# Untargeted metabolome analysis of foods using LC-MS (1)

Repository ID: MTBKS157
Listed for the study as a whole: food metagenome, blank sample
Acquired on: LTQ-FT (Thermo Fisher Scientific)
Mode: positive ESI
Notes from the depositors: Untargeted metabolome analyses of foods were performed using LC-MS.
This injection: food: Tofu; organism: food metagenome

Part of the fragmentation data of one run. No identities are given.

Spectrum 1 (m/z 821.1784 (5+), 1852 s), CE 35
1958.220 1.000
930.677 0.591
1955.030 0.375
1960.448 0.320
787.937 0.254
988.980 0.234
948.215 0.193
1946.982 0.162
1953.302 0.154
984.540 0.152
1924.989 0.147
955.099 0.141
1995.231 0.130
1994.075 0.127

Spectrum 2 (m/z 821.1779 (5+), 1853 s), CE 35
930.635 1.000
1980.196 0.733
989.151 0.439
948.411 0.396
1994.798 0.292
810.783 0.272
787.748 0.261
984.733 0.247
855.284 0.242
894.434 0.189
1941.610 0.184
943.848 0.179
955.416 0.179
807.154 0.166

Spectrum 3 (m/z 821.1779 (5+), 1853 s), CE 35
930.573 1.000
989.082 0.421
787.725 0.361
948.235 0.325
955.276 0.248
894.400 0.193
984.334 0.167
784.329 0.121
943.866 0.118
810.703 0.114
759.063 0.107
923.050 0.106
1952.217 0.105
1991.062 0.103

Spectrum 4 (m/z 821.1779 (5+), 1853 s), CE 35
930.717 1.000
787.911 0.409
989.190 0.403
1989.984 0.344
948.338 0.343
955.430 0.263
1934.167 0.262
943.947 0.232
855.018 0.232
984.883 0.174
1973.502 0.156
1964.377 0.141
1987.076 0.134
810.765 0.125

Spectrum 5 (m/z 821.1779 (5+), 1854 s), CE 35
930.404 1.000
1971.793 0.820
988.962 0.527
787.798 0.414
1943.672 0.354
908.655 0.319
1985.139 0.297
854.721 0.243
889.764 0.232
1950.905 0.227
955.077 0.193
1907.449 0.191
810.834 0.189
922.893 0.186

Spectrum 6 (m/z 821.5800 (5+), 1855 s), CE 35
1990.918 1.000
930.555 0.678
1993.454 0.485
1951.349 0.304
1984.204 0.267
1948.670 0.262
988.968 0.201
955.182 0.184
787.847 0.182
855.021 0.141
948.521 0.138
943.781 0.122
810.780 0.110
926.195 0.096

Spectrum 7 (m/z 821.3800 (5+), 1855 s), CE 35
930.611 1.000
1975.589 0.960
1997.440 0.484
1970.508 0.437
1987.049 0.374
1988.960 0.319
1950.364 0.312
989.158 0.288
1935.004 0.287
1954.892 0.279
948.230 0.275
1952.029 0.274
1991.663 0.237
787.909 0.229

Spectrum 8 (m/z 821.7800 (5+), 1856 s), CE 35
930.578 1.000
1971.377 0.605
948.488 0.389
989.123 0.316
787.871 0.278
1963.955 0.259
894.661 0.206
1994.683 0.184
943.945 0.182
855.099 0.181
1981.742 0.163
955.454 0.158
926.339 0.130
1999.738 0.115

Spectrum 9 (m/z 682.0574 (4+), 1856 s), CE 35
828.400 1.000
1996.258 0.755
1995.523 0.652
818.941 0.212
1991.410 0.168
1005.643 0.144
819.628 0.132
1951.860 0.130
1964.889 0.125
877.114 0.103
941.082 0.094
545.470 0.088
1998.641 0.071
1994.236 0.069

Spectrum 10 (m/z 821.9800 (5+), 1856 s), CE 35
930.715 1.000
1993.361 0.783
1966.112 0.516
788.116 0.393
1975.577 0.333
948.058 0.314
988.964 0.314
984.630 0.298
955.309 0.285
1984.823 0.205
948.864 0.194
993.424 0.178
854.955 0.173
1996.157 0.171

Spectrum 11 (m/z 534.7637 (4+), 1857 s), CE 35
672.244 1.000
622.363 0.657
623.073 0.446
647.345 0.432
794.400 0.320
1978.904 0.249
745.785 0.248
448.476 0.186
1994.227 0.182
1941.725 0.125
648.533 0.124
795.309 0.120
497.530 0.116
1977.826 0.081

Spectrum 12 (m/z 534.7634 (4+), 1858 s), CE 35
672.173 1.000
622.694 0.907
647.373 0.519
1999.012 0.376
745.458 0.340
497.632 0.294
794.404 0.281
1971.817 0.204
1997.448 0.182
1954.308 0.179
448.455 0.177
648.562 0.155
1974.430 0.132
1995.703 0.120

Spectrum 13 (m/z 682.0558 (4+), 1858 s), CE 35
828.422 1.000
819.148 0.265
1993.263 0.172
1976.558 0.164
822.351 0.121
1954.014 0.119
546.499 0.106
1984.812 0.101
941.068 0.097
860.817 0.091
877.091 0.091
876.363 0.081
1963.198 0.069
587.439 0.067

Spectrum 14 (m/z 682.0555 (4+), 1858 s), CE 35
828.388 1.000
1991.785 0.497
819.097 0.228
829.282 0.202
1995.105 0.134
941.360 0.110
546.468 0.106
822.590 0.092
1985.941 0.087
876.412 0.074
1950.557 0.072
1995.794 0.067
1005.693 0.062
1979.238 0.058

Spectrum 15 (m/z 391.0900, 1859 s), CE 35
149.022 1.000
279.042 0.896
166.916 0.638
181.020 0.490
373.250 0.160
355.366 0.153
309.194 0.087
228.140 0.065
315.373 0.050
351.422 0.048
261.156 0.043
120.996 0.042
344.282 0.042
187.217 0.039

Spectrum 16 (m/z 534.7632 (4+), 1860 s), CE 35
672.187 1.000
622.624 0.936
647.404 0.456
794.454 0.298
673.097 0.197
745.654 0.187
648.387 0.150
448.486 0.148
497.512 0.128
1994.393 0.088
1969.367 0.077
1989.086 0.073
1980.594 0.071
623.452 0.071

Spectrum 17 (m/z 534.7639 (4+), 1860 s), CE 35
672.173 1.000
622.601 0.981
647.404 0.483
794.383 0.316
1997.174 0.304
745.649 0.281
448.414 0.239
497.494 0.229
1993.668 0.202
1980.095 0.146
1988.128 0.140
1919.285 0.127
795.418 0.116
648.484 0.114

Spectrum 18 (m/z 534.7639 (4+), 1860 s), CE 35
672.195 1.000
622.413 0.632
623.156 0.488
647.356 0.446
794.417 0.291
745.707 0.249
1896.555 0.227
497.528 0.219
648.408 0.182
448.612 0.141
1991.424 0.134
1911.837 0.134
1983.346 0.126
795.398 0.119

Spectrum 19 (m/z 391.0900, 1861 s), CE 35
278.865 1.000
149.024 0.947
167.000 0.606
181.029 0.289
260.810 0.238
372.717 0.234
354.898 0.142
373.400 0.062
260.129 0.051
187.018 0.049
259.322 0.043
356.887 0.035
383.248 0.035
307.330 0.031

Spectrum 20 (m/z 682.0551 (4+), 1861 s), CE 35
828.492 1.000
1958.288 0.793
1985.749 0.445
1984.234 0.392
1901.751 0.333
819.264 0.157
1841.711 0.147
1905.284 0.142
1005.928 0.106
876.994 0.101
587.430 0.099
546.630 0.097
1999.544 0.070
1987.722 0.070

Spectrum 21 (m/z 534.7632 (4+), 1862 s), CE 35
672.281 1.000
622.638 0.878
647.340 0.396
794.410 0.303
448.569 0.216
497.630 0.191
745.575 0.148
648.275 0.132
746.306 0.125
795.426 0.120
565.105 0.110
623.472 0.094
1987.338 0.090
1990.918 0.080

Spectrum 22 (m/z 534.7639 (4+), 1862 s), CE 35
1999.812 1.000
622.467 0.408
672.008 0.378
647.328 0.231
672.631 0.201
623.168 0.192
794.420 0.149
745.691 0.121
497.729 0.089
448.486 0.073
648.384 0.070
1935.531 0.057
795.415 0.049
663.572 0.038

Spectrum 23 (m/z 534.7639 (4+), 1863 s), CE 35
1980.590 1.000
672.218 0.453
622.599 0.359
1926.577 0.328
1977.715 0.173
647.314 0.169
1973.735 0.137
794.461 0.133
1866.003 0.126
1927.507 0.116
745.781 0.110
1932.952 0.102
1971.659 0.090
1976.889 0.085

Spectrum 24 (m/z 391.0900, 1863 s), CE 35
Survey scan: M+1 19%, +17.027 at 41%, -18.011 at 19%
278.919 1.000
385.004 0.634
373.182 0.443
317.323 0.404
372.391 0.380
167.070 0.204
181.089 0.152
281.010 0.145
263.001 0.117
361.165 0.116
382.342 0.083
355.792 0.065

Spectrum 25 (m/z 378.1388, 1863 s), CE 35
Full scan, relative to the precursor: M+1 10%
360.965 1.000
199.011 0.781
360.281 0.366
179.883 0.117
264.325 0.108
343.050 0.092
335.680 0.073
288.940 0.052

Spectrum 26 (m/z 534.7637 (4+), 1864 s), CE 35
672.169 1.000
622.621 0.834
647.362 0.448
794.392 0.271
745.749 0.253
448.524 0.220
497.702 0.212
648.369 0.137
673.188 0.130
565.168 0.128
795.465 0.126
1992.943 0.114
623.490 0.102
663.521 0.082

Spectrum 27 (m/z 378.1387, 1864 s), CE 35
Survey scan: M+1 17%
360.844 1.000
199.030 0.842
179.845 0.095
264.127 0.065
216.019 0.044
265.073 0.038
334.756 0.037
331.826 0.035
213.068 0.024
288.833 0.022

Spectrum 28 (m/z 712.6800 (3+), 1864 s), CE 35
1990.843 1.000
565.158 0.878
1008.474 0.765
1949.681 0.756
1982.883 0.755
701.610 0.521
1947.860 0.504
1009.522 0.467
1976.097 0.459
929.603 0.458
1916.641 0.441
912.560 0.368
556.401 0.358
1972.797 0.281

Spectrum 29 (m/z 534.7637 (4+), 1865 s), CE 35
622.656 1.000
672.693 0.592
647.396 0.576
671.977 0.575
1908.614 0.370
794.432 0.308
497.651 0.255
448.511 0.248
745.743 0.248
648.412 0.175
623.638 0.169
795.461 0.149
1948.091 0.147
397.902 0.104

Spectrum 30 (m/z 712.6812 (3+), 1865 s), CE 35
1924.027 1.000
1008.462 0.170
1943.419 0.129
701.296 0.121
565.072 0.110
1009.574 0.108
1796.727 0.102
556.566 0.097
912.331 0.086
669.113 0.086
1914.356 0.084
1988.918 0.083
1906.328 0.076
663.678 0.072

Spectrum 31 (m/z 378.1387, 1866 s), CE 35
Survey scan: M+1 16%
199.049 1.000
360.931 0.883
360.256 0.323
180.063 0.102
293.183 0.090
264.070 0.068
215.982 0.049
343.202 0.046
312.695 0.046
169.105 0.032
300.892 0.024

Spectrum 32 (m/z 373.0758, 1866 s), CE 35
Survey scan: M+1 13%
181.044 1.000
354.775 0.233
328.307 0.046
355.378 0.041
327.207 0.039
162.927 0.039
366.971 0.034
303.895 0.032
209.804 0.028
129.900 0.027
357.795 0.027
310.706 0.026
362.305 0.025
329.291 0.022

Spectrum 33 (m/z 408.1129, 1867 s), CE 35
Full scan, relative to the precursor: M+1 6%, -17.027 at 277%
303.202 1.000
390.334 0.849
279.230 0.764
227.886 0.432
391.229 0.321
140.915 0.156
217.046 0.156

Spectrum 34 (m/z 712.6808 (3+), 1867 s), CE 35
1913.343 1.000
1983.486 0.834
1973.037 0.583
1921.795 0.113
1920.019 0.110
1955.949 0.107
1989.562 0.090
1847.960 0.065
1858.105 0.063
1945.834 0.058
1997.839 0.045
1918.565 0.043
1990.728 0.042
1833.980 0.033

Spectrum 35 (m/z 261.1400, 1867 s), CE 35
132.000 1.000
244.197 0.417
243.076 0.210
85.986 0.185
198.150 0.097
225.072 0.026
215.019 0.024

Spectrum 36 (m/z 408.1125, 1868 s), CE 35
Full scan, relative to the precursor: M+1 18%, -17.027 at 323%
279.147 1.000
390.314 0.287
391.020 0.189
331.926 0.173
319.149 0.168
371.976 0.138
260.182 0.058
262.212 0.057

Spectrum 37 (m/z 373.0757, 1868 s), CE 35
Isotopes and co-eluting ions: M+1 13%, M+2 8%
181.060 1.000
354.984 0.176
361.733 0.174
330.083 0.055
364.922 0.035
329.229 0.027
177.220 0.025
363.745 0.020

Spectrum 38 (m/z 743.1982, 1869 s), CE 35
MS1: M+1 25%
712.685 1.000
326.238 0.848
383.276 0.556
651.851 0.447
726.456 0.384
499.411 0.374
651.198 0.354

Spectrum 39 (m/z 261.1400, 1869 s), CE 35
132.024 1.000
244.175 0.441
86.013 0.169
243.133 0.164
198.106 0.069
214.962 0.026

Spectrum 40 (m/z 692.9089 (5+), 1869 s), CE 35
782.865 1.000
1984.372 0.840
823.636 0.521
1987.177 0.516
1974.837 0.455
1970.188 0.383
1985.520 0.358
1973.136 0.249
1832.200 0.216
1988.401 0.162
670.551 0.157
721.743 0.139
1956.571 0.119
1971.514 0.092

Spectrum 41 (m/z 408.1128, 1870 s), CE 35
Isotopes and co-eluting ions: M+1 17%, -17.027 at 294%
279.142 1.000
390.104 0.298
372.435 0.167
390.844 0.145
399.386 0.124
262.233 0.121
364.373 0.076
293.081 0.074
384.928 0.071
343.914 0.069
246.111 0.058
214.972 0.049
201.187 0.047
341.323 0.044

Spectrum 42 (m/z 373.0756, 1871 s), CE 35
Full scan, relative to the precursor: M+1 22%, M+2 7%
181.054 1.000
354.864 0.393
364.787 0.103
328.264 0.093
331.979 0.065
336.704 0.064
361.752 0.062
330.323 0.057
307.813 0.038
297.974 0.037
298.829 0.034
283.087 0.031
314.773 0.028
151.019 0.026

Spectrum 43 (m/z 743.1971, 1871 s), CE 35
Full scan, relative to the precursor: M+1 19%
383.223 1.000
695.484 0.771
714.692 0.745
728.576 0.683
702.373 0.662
677.859 0.512
689.841 0.350
713.981 0.300
645.386 0.257
727.897 0.245
701.249 0.235
731.523 0.228
624.656 0.203
630.377 0.197

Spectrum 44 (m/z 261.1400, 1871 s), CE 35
131.987 1.000
244.181 0.525
243.132 0.200
85.990 0.126
198.176 0.112
214.952 0.059
247.237 0.044
219.984 0.024

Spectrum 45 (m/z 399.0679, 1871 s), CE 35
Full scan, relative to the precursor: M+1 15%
252.135 1.000
174.017 0.795
371.364 0.658
363.076 0.573
225.235 0.365
339.703 0.315
158.055 0.298
236.872 0.260
242.944 0.241
387.396 0.146

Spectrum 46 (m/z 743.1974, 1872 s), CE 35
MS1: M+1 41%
699.348 1.000
383.100 0.708
725.475 0.495
690.924 0.433
418.175 0.366
728.109 0.283
630.439 0.274
591.622 0.151
542.143 0.151
499.273 0.135
706.554 0.121
716.910 0.087
581.044 0.078
734.032 0.054

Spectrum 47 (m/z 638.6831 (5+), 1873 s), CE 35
1979.772 1.000
1966.715 0.738
1993.699 0.430
705.156 0.377
1989.761 0.376
1925.824 0.309
1977.629 0.301
733.846 0.209
734.503 0.200
1924.294 0.134
1952.066 0.111
1960.313 0.109
1947.889 0.105
1710.964 0.105

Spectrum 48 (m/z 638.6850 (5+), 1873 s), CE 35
1994.338 1.000
734.018 0.535
1904.732 0.366
705.112 0.319
1987.326 0.312
1986.452 0.225
1945.779 0.208
1972.821 0.164
1914.013 0.162
1880.088 0.160
1989.375 0.151
1940.371 0.151
705.816 0.146
793.723 0.141

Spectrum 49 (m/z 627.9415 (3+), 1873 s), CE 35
875.160 1.000
616.585 0.170
583.840 0.124
884.348 0.109
811.113 0.091
876.166 0.088
536.023 0.085
1879.671 0.050
755.458 0.040
504.155 0.036
613.857 0.033
853.051 0.031
709.323 0.028
811.891 0.028

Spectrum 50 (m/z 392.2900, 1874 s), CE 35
148.964 1.000
280.037 0.724
245.014 0.571
375.225 0.481
199.038 0.429
167.034 0.391
217.247 0.380
167.924 0.344
149.989 0.323
374.142 0.306
279.114 0.258
360.167 0.190
356.123 0.157
299.136 0.155

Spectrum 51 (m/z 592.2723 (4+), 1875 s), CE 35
1991.629 1.000
1947.352 0.577
671.591 0.511
625.749 0.305
1968.079 0.267
745.517 0.265
1982.693 0.257
559.683 0.232
746.398 0.203
1983.535 0.198
1883.186 0.193
1996.016 0.170
583.777 0.163
1965.643 0.152

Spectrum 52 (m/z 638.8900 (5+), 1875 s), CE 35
1998.458 1.000
1965.373 0.243
1991.707 0.154
1996.309 0.151
1987.279 0.104
1999.533 0.088
733.951 0.082
1974.861 0.077
1963.429 0.064
705.112 0.059
1979.280 0.044
1916.690 0.034
705.720 0.033
1947.908 0.033

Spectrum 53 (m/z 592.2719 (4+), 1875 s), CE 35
1980.088 1.000
1968.821 0.363
671.437 0.298
1989.227 0.272
1948.785 0.250
559.592 0.246
1991.529 0.243
1986.232 0.224
1951.505 0.220
1906.592 0.208
745.453 0.186
1979.166 0.170
709.035 0.161
1990.036 0.160

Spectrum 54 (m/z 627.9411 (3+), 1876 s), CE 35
1795.337 1.000
874.993 0.892
1871.835 0.775
1847.373 0.774
604.618 0.586
532.975 0.543
1854.226 0.527
1857.437 0.391
875.628 0.283
1881.072 0.257
1846.671 0.221
755.631 0.205
1722.616 0.188
1822.746 0.166

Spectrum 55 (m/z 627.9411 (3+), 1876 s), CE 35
1872.502 1.000
875.101 0.526
1865.771 0.241
590.014 0.154
875.950 0.134
1873.475 0.106
617.046 0.088
711.217 0.077
884.196 0.070
535.846 0.062
741.969 0.057
690.264 0.057
584.483 0.051
580.641 0.051

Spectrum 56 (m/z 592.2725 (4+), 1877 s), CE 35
1984.847 1.000
1954.733 0.683
1980.935 0.238
1944.143 0.230
1999.447 0.180
1982.147 0.157
1989.972 0.150
1986.662 0.141
1959.607 0.081
1930.393 0.078
671.498 0.077
1951.352 0.065
503.739 0.056
745.743 0.056

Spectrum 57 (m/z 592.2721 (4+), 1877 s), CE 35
671.483 1.000
559.582 0.732
1980.415 0.723
1979.719 0.688
1962.974 0.677
1943.483 0.653
1915.317 0.629
1893.404 0.627
1996.210 0.610
745.499 0.518
1815.503 0.493
1830.025 0.441
1968.135 0.439
1994.825 0.437

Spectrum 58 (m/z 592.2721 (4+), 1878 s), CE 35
1898.097 1.000
671.317 0.551
1914.230 0.506
1960.117 0.477
1833.390 0.475
563.986 0.288
708.883 0.259
1904.089 0.247
583.989 0.243
746.151 0.228
1976.296 0.206
625.500 0.201
1995.053 0.168
1940.835 0.166

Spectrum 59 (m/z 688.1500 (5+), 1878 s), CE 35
1997.685 1.000
1987.869 0.612
1954.946 0.435
1914.592 0.399
1968.800 0.366
1985.418 0.338
1838.318 0.234
1893.186 0.198
1995.599 0.144
1918.656 0.137
1929.662 0.115
1915.852 0.098
1930.687 0.093
1945.003 0.082

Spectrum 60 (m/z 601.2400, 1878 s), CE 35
592.059 1.000
589.878 0.689
590.535 0.168
557.486 0.162
526.374 0.150
583.331 0.147
561.994 0.140
585.839 0.138
293.063 0.132
563.986 0.113
505.297 0.113
548.110 0.105
594.517 0.103
467.917 0.097

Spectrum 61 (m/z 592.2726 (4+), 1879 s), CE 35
1982.512 1.000
1871.401 0.652
1976.953 0.635
671.411 0.458
1923.728 0.443
1980.430 0.419
1983.870 0.354
1968.166 0.350
1937.259 0.345
1989.896 0.343
1994.568 0.292
559.542 0.279
1855.926 0.261
745.693 0.248

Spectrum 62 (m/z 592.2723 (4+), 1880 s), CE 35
1993.743 1.000
1916.974 0.695
1987.726 0.616
1971.491 0.474
1978.263 0.423
745.389 0.316
559.421 0.291
665.532 0.242
1915.250 0.238
1981.728 0.236
1877.060 0.231
1983.665 0.221
1986.095 0.216
664.096 0.214

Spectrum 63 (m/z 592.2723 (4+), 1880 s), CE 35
1983.092 1.000
1995.713 0.915
1980.498 0.587
671.237 0.521
1979.721 0.412
1959.920 0.379
559.497 0.361
532.183 0.356
745.898 0.308
1994.124 0.301
625.986 0.262
583.984 0.257
665.445 0.253
745.161 0.251

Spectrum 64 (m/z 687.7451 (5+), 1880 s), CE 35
1933.608 1.000
1954.493 0.635
1978.670 0.562
727.544 0.551
1903.939 0.460
1991.464 0.411
801.797 0.355
826.833 0.277
1984.668 0.237
784.029 0.142
1983.815 0.135
1944.929 0.122
1995.962 0.120
661.575 0.112

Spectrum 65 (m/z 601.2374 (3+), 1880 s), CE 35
747.006 1.000
1795.940 0.915
1766.915 0.779
592.210 0.755
827.608 0.720
561.969 0.702
747.915 0.582
835.907 0.567
626.156 0.514
585.944 0.503
590.174 0.427
589.400 0.400
380.237 0.379
580.764 0.379

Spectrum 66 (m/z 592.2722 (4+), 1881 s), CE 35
671.352 1.000
1958.420 0.782
1999.785 0.600
746.275 0.487
559.388 0.467
745.455 0.442
625.762 0.400
1998.270 0.381
560.069 0.376
532.106 0.344
584.089 0.332
666.047 0.269
709.057 0.260
564.407 0.259

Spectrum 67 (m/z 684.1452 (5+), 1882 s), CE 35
727.482 1.000
801.551 0.712
783.764 0.503
1980.249 0.472
641.479 0.461
1984.070 0.387
1984.827 0.339
1999.828 0.279
661.635 0.186
969.526 0.182
1919.857 0.170
1859.860 0.137
512.356 0.122
720.591 0.121

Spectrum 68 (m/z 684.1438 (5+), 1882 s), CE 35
1985.079 1.000
727.543 0.940
1980.451 0.650
1998.893 0.477
801.494 0.418
783.518 0.408
784.180 0.326
1988.392 0.315
1889.457 0.291
641.525 0.288
802.174 0.274
661.555 0.234
1997.165 0.207
1924.692 0.206

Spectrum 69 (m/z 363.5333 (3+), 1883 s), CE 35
478.813 1.000
479.435 0.295
536.534 0.262
429.317 0.139
351.941 0.046
371.762 0.042
133.103 0.038
429.971 0.024
348.596 0.024
527.329 0.023
357.898 0.021

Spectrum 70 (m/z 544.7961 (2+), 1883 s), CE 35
536.451 1.000
479.018 0.519
857.604 0.242
365.305 0.212
742.588 0.171
464.954 0.166
429.529 0.160
858.641 0.097
522.538 0.089
743.579 0.086
371.851 0.084
629.404 0.078
527.146 0.078
487.029 0.067

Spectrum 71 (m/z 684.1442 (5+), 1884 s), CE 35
727.566 1.000
801.636 0.653
1978.291 0.380
783.852 0.320
1916.809 0.311
1960.990 0.300
661.808 0.298
641.565 0.260
720.556 0.225
1964.177 0.181
1876.421 0.178
658.082 0.155
1910.150 0.092
1894.857 0.084

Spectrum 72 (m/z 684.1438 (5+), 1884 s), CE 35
727.510 1.000
801.592 0.532
784.036 0.483
1969.004 0.357
661.659 0.323
1955.011 0.297
658.371 0.238
641.795 0.230
1956.853 0.217
1987.919 0.189
720.524 0.146
1849.496 0.119
1947.943 0.098
1967.334 0.096

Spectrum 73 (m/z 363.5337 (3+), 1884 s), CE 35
478.948 1.000
536.358 0.140
429.437 0.072
351.917 0.070
536.986 0.043
371.780 0.031
132.948 0.023

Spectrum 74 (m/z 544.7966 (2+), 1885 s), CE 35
536.419 1.000
478.811 0.442
365.172 0.203
479.486 0.200
429.417 0.168
857.642 0.121
420.460 0.097
527.154 0.086
858.599 0.079
742.376 0.078
743.497 0.072
528.017 0.069
487.147 0.064
629.334 0.063

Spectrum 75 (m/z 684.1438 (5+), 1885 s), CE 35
1974.384 1.000
1961.891 0.797
727.587 0.628
1987.974 0.499
1966.644 0.313
783.778 0.293
801.472 0.194
1988.975 0.190
1995.230 0.178
641.618 0.169
1912.930 0.155
1918.719 0.154
1992.761 0.137
1950.170 0.125

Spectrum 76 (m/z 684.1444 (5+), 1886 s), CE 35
727.510 1.000
801.539 0.678
784.007 0.479
641.617 0.323
1975.320 0.278
1934.660 0.227
720.393 0.178
1949.538 0.167
661.584 0.159
1979.343 0.156
1995.538 0.140
969.540 0.134
658.148 0.126
1795.362 0.111

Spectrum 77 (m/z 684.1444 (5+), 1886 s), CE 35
727.573 1.000
801.652 0.670
783.857 0.423
661.818 0.422
1984.456 0.396
641.527 0.309
1986.805 0.284
1978.588 0.229
720.557 0.185
652.619 0.137
1982.892 0.133
658.039 0.123
512.276 0.098
776.591 0.097

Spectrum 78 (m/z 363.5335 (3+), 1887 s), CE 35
478.960 1.000
536.577 0.192
429.522 0.071
351.997 0.041

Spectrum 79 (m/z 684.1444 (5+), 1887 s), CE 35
727.441 1.000
1990.019 0.867
801.530 0.779
1986.934 0.662
1985.167 0.559
783.744 0.474
641.376 0.455
1940.036 0.370
661.615 0.296
1978.651 0.287
1932.734 0.278
720.384 0.245
969.619 0.238
658.190 0.224

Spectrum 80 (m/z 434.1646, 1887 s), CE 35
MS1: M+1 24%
128.050 1.000
415.145 0.120
419.097 0.081
424.857 0.067
416.195 0.061
422.721 0.056
398.927 0.034
400.451 0.031
380.168 0.027
407.888 0.026
325.235 0.022
387.912 0.022

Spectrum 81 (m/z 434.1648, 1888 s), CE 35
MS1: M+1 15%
128.061 1.000
305.334 0.110
375.211 0.088
379.355 0.062
398.834 0.046
416.213 0.041
288.134 0.039
190.806 0.027
415.289 0.025

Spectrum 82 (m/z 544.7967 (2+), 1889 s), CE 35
536.392 1.000
478.755 0.500
857.520 0.488
479.491 0.382
607.518 0.310
429.428 0.270
527.431 0.264
537.023 0.259
465.005 0.203
371.773 0.144
422.544 0.110
742.353 0.105
383.384 0.100
599.633 0.097

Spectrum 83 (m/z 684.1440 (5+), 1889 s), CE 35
727.462 1.000
801.486 0.741
1981.829 0.700
1989.776 0.625
783.745 0.613
1951.678 0.595
1996.774 0.585
661.806 0.486
1932.675 0.400
1925.765 0.367
1973.922 0.327
1991.346 0.300
1980.071 0.300
1984.720 0.296

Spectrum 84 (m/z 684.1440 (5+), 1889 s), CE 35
727.553 1.000
801.626 0.388
783.830 0.384
1981.388 0.305
641.528 0.269
1972.033 0.250
1886.362 0.243
1935.337 0.197
1970.443 0.184
1994.546 0.179
661.720 0.178
1961.065 0.135
658.116 0.131
721.112 0.114

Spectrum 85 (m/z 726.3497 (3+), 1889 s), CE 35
1023.840 1.000
902.668 0.772
1987.939 0.740
1022.998 0.726
1956.781 0.571
1951.373 0.558
1940.194 0.548
1958.180 0.529
1971.975 0.527
1927.802 0.465
1852.614 0.454
1991.486 0.420
1993.960 0.378
838.586 0.378

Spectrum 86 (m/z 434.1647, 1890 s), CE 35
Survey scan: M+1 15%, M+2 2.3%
127.931 1.000
416.083 0.132
399.183 0.110
403.237 0.067
304.990 0.065
411.771 0.060
272.031 0.051
344.132 0.045
398.152 0.032
424.881 0.028
155.964 0.023
395.201 0.022
405.754 0.021

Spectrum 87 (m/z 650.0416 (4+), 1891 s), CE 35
1967.417 1.000
1965.643 0.656
1995.907 0.581
828.439 0.439
1998.775 0.396
1989.046 0.341
1924.076 0.302
1973.513 0.266
1883.754 0.176
1992.757 0.169
1887.161 0.138
755.183 0.137
877.688 0.136
1896.948 0.132

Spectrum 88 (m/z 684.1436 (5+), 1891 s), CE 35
727.487 1.000
1927.135 0.597
801.501 0.334
661.739 0.295
641.394 0.266
784.208 0.227
783.516 0.186
658.246 0.140
728.310 0.136
802.180 0.133
1989.119 0.127
652.512 0.120
1995.441 0.112
1986.278 0.111

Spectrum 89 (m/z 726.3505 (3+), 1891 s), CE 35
1023.401 1.000
1977.237 0.986
1997.215 0.935
1998.987 0.729
1948.745 0.569
1889.161 0.484
1947.407 0.420
902.889 0.380
1964.183 0.347
714.946 0.339
1899.222 0.322
1928.281 0.294
1988.999 0.286
1976.464 0.258

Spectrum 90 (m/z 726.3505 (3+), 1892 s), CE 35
1996.068 1.000
1998.929 0.962
1023.355 0.874
1987.331 0.639
966.800 0.486
682.631 0.471
1024.197 0.462
1986.083 0.433
903.222 0.394
1996.963 0.384
666.567 0.381
1915.637 0.380
1896.676 0.365
902.496 0.331

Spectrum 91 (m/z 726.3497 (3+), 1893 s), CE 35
1971.151 1.000
1972.372 0.988
1979.762 0.859
1819.727 0.818
902.729 0.806
1023.332 0.752
1992.404 0.722
1985.362 0.649
966.526 0.370
1952.126 0.353
682.647 0.313
1860.071 0.301
1909.822 0.297
1943.214 0.292
